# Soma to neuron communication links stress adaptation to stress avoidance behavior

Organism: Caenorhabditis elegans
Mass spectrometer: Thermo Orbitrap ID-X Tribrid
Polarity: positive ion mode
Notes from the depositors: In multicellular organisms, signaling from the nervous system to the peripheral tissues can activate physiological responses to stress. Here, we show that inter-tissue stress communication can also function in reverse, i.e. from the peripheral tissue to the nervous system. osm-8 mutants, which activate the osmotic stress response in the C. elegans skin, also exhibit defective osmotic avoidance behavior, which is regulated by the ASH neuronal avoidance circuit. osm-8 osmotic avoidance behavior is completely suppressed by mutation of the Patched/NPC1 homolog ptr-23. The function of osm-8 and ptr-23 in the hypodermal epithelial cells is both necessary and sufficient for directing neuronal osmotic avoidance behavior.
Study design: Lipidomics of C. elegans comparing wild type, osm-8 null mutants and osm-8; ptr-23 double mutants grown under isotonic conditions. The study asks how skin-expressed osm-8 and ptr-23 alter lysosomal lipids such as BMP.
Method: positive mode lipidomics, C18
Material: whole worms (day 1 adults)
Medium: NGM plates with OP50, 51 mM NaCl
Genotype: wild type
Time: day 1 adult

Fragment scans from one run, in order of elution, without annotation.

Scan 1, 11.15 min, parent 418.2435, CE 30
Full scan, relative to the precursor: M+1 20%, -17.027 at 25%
large (> 30 %): 59.959 81.199 91.633 312.910 361.474

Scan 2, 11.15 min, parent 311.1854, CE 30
large (> 30 %): 55.730 84.272 86.869 218.752

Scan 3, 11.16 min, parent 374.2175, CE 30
large (> 30 %): 53.131 59.132 62.472 71.270 136.853

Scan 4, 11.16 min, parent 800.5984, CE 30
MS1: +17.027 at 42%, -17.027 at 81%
large (> 30 %): 184.073 185.076 | medium (5–30 %): 86.096 186.078 187.080 | small (≤ 5 %): 203.094 260.928 364.946

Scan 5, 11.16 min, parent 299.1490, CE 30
large (> 30 %): 53.175 65.984 67.566 123.778 131.582 131.597 136.862

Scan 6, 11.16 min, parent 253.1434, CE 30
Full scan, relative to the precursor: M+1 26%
large (> 30 %): 50.885 67.503 73.555 83.404 91.857 95.312 98.111

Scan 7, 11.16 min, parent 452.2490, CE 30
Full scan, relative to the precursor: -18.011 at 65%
large (> 30 %): 50.207 70.495 92.783 117.474 223.778 439.401

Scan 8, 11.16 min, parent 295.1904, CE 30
large (> 30 %): 64.232 73.947 79.368 96.315 113.052 168.430

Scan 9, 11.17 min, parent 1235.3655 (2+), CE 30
large (> 30 %): 184.073 300.531 515.235 965.389 1502.915 1911.685

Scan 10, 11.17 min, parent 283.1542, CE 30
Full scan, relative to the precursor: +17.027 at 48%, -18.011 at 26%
large (> 30 %): 131.759

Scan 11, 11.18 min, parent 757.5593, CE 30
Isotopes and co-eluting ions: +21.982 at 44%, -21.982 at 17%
large (> 30 %): 184.073 | small (≤ 5 %): 86.096

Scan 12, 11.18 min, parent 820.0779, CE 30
large (> 30 %): 184.073 | small (≤ 5 %): 86.096

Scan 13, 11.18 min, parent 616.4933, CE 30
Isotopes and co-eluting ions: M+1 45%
large (> 30 %): 75.960 92.903 171.090 297.244 390.296

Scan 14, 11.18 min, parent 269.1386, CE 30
large (> 30 %): 50.077 55.970 59.053 90.958 99.100 102.964

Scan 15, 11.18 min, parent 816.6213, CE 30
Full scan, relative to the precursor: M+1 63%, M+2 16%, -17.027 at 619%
large (> 30 %): 184.073 | medium (5–30 %): 758.571 | small (≤ 5 %): 321.775 782.966

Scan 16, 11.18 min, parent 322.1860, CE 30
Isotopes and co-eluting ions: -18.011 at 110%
large (> 30 %): 58.882 92.512 159.952 183.886

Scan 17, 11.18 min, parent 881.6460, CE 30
large (> 30 %): 184.073 185.076

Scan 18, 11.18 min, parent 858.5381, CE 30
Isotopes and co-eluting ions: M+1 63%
large (> 30 %): 162.954 524.817 800.479 816.105 851.030

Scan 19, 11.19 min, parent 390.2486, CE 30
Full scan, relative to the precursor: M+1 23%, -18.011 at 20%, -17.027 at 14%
large (> 30 %): 149.023 | medium (5–30 %): 131.237 134.427

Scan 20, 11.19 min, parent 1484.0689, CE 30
large (> 30 %): 184.073 | medium (5–30 %): 286.693 386.174 477.398 820.553

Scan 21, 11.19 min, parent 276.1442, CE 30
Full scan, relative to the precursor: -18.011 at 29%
large (> 30 %): 50.358 85.317 104.668 131.481 154.125 199.096 239.474 259.498

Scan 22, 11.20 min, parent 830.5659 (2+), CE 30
large (> 30 %): 184.074 647.501 771.495 830.559 | medium (5–30 %): 166.295 196.874 434.576 635.507 659.498 1509.570

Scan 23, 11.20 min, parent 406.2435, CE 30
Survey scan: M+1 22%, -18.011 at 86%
large (> 30 %): 52.898 54.920 59.903 70.087 76.926 81.963 85.032 88.092 97.062 105.044 106.873 121.025 143.848 168.872 175.174 198.858 230.955 233.138 261.123 272.337 292.940 294.271 306.744 314.038 335.887 341.128 387.873 388.027

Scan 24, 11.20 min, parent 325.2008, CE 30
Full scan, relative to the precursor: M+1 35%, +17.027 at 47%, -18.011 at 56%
large (> 30 %): 59.786 81.619 83.887 105.836 139.111 276.636

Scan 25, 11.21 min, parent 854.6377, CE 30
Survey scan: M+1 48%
large (> 30 %): 184.073 | medium (5–30 %): 146.982 185.078 186.078 255.974 294.913 517.873 582.399 673.514 798.590

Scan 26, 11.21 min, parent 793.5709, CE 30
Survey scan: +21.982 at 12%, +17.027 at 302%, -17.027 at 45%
large (> 30 %): 184.073 577.522 | medium (5–30 %): 146.982 316.968 349.988 379.023 430.857 610.495 637.176 734.470

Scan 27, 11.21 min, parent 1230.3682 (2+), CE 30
large (> 30 %): 184.074 204.917 211.474 246.628 819.903 1920.085

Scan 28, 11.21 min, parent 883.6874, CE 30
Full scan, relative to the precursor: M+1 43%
large (> 30 %): 184.074 445.636

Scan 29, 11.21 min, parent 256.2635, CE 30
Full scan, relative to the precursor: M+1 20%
large (> 30 %): 256.263 | medium (5–30 %): 51.435 51.643 107.829 115.210 124.813 231.288

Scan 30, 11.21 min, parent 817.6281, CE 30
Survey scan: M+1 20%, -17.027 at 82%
large (> 30 %): 146.982 184.073 635.500 759.481 | medium (5–30 %): 86.096 185.077 613.518 | small (≤ 5 %): 95.085

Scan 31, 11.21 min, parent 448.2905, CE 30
large (> 30 %): 63.771 88.112 133.632 167.032 174.937 275.491

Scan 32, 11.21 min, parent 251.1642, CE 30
large (> 30 %): 54.452 59.888 122.288 187.334

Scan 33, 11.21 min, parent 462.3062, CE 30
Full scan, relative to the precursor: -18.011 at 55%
large (> 30 %): 55.841 56.394 77.158 88.112 125.184 127.643 158.285

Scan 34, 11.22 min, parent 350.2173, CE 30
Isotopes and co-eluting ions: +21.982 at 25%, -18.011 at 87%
large (> 30 %): 51.789 67.393 142.124 145.727 163.715

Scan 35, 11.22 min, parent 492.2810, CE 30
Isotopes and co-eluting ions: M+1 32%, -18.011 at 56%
large (> 30 %): 85.892 110.071 125.853 307.184

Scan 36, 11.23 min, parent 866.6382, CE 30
large (> 30 %): 184.073 | medium (5–30 %): 151.949 234.992 809.214

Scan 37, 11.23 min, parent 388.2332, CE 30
large (> 30 %): 80.865 82.158 88.112 90.183 170.199 370.100

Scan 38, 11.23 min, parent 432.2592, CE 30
large (> 30 %): 88.112 111.975 251.052 362.272

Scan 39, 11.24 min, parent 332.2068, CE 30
large (> 30 %): 88.112 91.679 106.376

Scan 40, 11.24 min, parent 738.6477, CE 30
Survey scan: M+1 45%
large (> 30 %): 184.073 | medium (5–30 %): 98.652 119.876 633.631

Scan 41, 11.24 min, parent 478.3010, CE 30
large (> 30 %): 88.112 93.339 140.302 150.595

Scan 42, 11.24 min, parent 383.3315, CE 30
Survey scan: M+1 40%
large (> 30 %): 50.269 55.472 96.704 101.209 144.315 153.165 165.273 212.266 238.375 383.330

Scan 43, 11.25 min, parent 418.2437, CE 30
large (> 30 %): 52.248 58.326 88.495 317.538

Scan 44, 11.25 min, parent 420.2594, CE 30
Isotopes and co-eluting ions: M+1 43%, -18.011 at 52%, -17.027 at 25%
large (> 30 %): 55.052 97.066 189.327 391.286

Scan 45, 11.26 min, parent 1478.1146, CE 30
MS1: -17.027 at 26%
large (> 30 %): 184.073 | medium (5–30 %): 720.557 758.566

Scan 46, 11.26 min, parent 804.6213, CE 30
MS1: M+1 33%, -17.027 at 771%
large (> 30 %): 184.073 | medium (5–30 %): 89.955 113.940 132.129 573.351 792.141

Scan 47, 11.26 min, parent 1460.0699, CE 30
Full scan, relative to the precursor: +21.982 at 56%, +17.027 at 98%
large (> 30 %): 184.073 | medium (5–30 %): 152.507

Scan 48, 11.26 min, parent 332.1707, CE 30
large (> 30 %): 68.395 77.602 92.105 92.912 134.654 158.498 191.570 208.291 281.548

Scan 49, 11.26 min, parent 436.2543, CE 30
large (> 30 %): 107.994 116.112 149.024 193.951 194.192 267.804

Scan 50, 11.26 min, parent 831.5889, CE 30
large (> 30 %): 113.999 159.046 184.073 192.243 480.920

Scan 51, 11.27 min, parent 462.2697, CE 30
large (> 30 %): 75.060 104.997 117.898 154.873
